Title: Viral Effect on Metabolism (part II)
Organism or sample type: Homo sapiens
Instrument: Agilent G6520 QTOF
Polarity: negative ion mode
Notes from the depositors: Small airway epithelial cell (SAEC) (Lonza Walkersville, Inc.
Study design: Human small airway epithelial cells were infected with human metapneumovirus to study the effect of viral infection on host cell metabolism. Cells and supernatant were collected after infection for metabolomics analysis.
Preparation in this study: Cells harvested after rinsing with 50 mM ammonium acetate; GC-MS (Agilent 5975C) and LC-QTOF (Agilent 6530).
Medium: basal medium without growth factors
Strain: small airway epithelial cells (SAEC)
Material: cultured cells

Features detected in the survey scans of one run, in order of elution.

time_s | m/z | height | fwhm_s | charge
445 | 255.027 | 2.2e3 | 41 | -
445 | 244.986 | 9.9e2 | 49 | -
446 | 327.014 | 1.3e3 | 38 | -
446 | 165.022 | 9.8e2 | 52 | -
446 | 156.954 | 9.7e2 | 34 | -
447 | 271.084 | 2.8e3 | 135 | -
447 | 269.046 | 1.3e3 | 12 | -
448 | 190.054 | 1.7e3 | 71 | -
448 | 262.072 | 1.3e3 | 30 | -
448 | 276.049 | 1.3e3 | 39 | -
448 | 155.947 | 9.3e2 | 56 | -
449 | 122.967 | 2.5e3 | 153 | -
449 | 494.968 | 1.6e3 | 173 | -
449 | 194.986 | 1.2e3 | 87 | -
450 | 134.973 | 1.3e3 | 54 | -
451 | 188.939 | 1.9e3 | 130 | -
451 | 220.064 | 1.5e3 | 55 | -
451 | 234.048 | 1.1e3 | 31 | -
451 | 265.026 | 9.9e2 | 17 | -
452 | 248.051 | 1.6e3 | 19 | -
453 | 330.980 | 2.6e3 | 137 | -
453 | 347.011 | 9.6e2 | 42 | -
454 | 265.147 | 1.2e3 | 59 | -
454 | 316.065 | 1.2e3 | 24 | -
455 | 204.913 | 1.9e3 | 147 | -
455 | 194.057 | 1.2e3 | 42 | -
456 | 263.045 | 1.8e3 | 9 | -
457 | 607.383 | 1.0e3 | 51 | -
457 | 192.069 | 9.9e2 | 49 | -
458 | 253.071 | 2.1e3 | 11 | -
458 | 235.000 | 1.0e3 | 18 | -
458 | 581.370 | 1.0e3 | 10 | -
459 | 158.083 | 1.3e3 | 68 | -
459 | 307.014 | 1.2e3 | 51 | -
460 | 263.038 | 1.9e3 | 31 | -
460 | 430.973 | 1.8e3 | 24 | -
460 | 215.037 | 1.6e3 | 22 | -
460 | 351.092 | 1.2e3 | 20 | -
460 | 156.025 | 9.2e2 | 21 | -
461 | 275.102 | 1.6e3 | 11 | -
461 | 255.027 | 1.6e3 | 18 | -
461 | 146.028 | 9.7e2 | 46 | -
461 | 432.262 | 9.2e2 | 92 | -
462 | 291.102 | 1.2e3 | 46 | -
463 | 344.980 | 1.4e3 | 66 | -
464 | 140.033 | 1.2e3 | 24 | -
464 | 257.046 | 1.2e3 | 12 | -
465 | 325.026 | 1.6e3 | 10 | -
465 | 129.091 | 1.4e3 | 60 | -
465 | 530.965 | 1.1e3 | 125 | -
465 | 316.072 | 1.0e3 | 12 | -
465 | 289.070 | 9.6e2 | 24 | -
465 | 194.059 | 9.3e2 | 11 | -
466 | 330.121 | 2.1e3 | 20 | -
466 | 544.965 | 1.5e3 | 63 | -
466 | 134.047 | 1.3e3 | 55 | -
466 | 365.104 | 1.1e3 | 8 | -
466 | 352.858 | 9.9e2 | 62 | -
467 | 74.025 | 2.1e3 | 35 | -
467 | 205.052 | 1.4e3 | 23 | -
467 | 275.105 | 1.2e3 | 34 | -
467 | 288.981 | 9.7e2 | 19 | -
467 | 386.817 | 9.6e2 | 83 | -
469 | 480.969 | 1.3e3 | 39 | -
469 | 341.016 | 1.1e3 | 12 | -
472 | 267.072 | 1.4e3 | 12 | -
472 | 449.130 | 1.0e3 | 16 | -
473 | 124.993 | 2.8e3 | 70 | -
473 | 223.013 | 1.8e3 | 30 | -
475 | 319.027 | 1.9e3 | 27 | -
476 | 168.046 | 2.6e3 | 29 | -
476 | 119.135 | 1.4e3 | 215 | -
476 | 435.112 | 1.2e3 | 19 | -
476 | 165.020 | 1.1e3 | 20 | -
476 | 279.003 | 1.1e3 | 30 | -
477 | 373.057 | 1.9e3 | 18 | -
477 | 269.246 | 1.3e3 | 34 | -
477 | 194.056 | 1.0e3 | 48 | -
477 | 354.853 | 9.3e2 | 65 | -
478 | 359.069 | 1.9e3 | 28 | 1
478 | 375.119 | 1.4e3 | 24 | -
478 | 391.091 | 1.2e3 | 14 | -
478 | 245.001 | 9.1e2 | 8 | -
479 | 389.033 | 1.2e3 | 14 | -
480 | 430.976 | 1.3e3 | 23 | -
480 | 132.011 | 9.6e2 | 41 | -
481 | 503.146 | 1.7e3 | 20 | -
481 | 185.015 | 9.7e2 | 9 | -
482 | 665.186 | 2.3e3 | 15 | 1
482 | 519.119 | 1.9e3 | 20 | -
482 | 498.138 | 1.6e3 | 17 | -
482 | 455.181 | 1.1e3 | 21 | -
482 | 315.256 | 9.3e2 | 8 | -
483 | 649.213 | 2.0e3 | 16 | -
483 | 287.099 | 1.3e3 | 24 | -
483 | 449.125 | 1.1e3 | 15 | 1
483 | 237.090 | 1.0e3 | 55 | -
484 | 291.128 | 1.4e3 | 9 | -
484 | 267.070 | 1.2e3 | 15 | -
484 | 780.028 | 1.1e3 | 120 | -
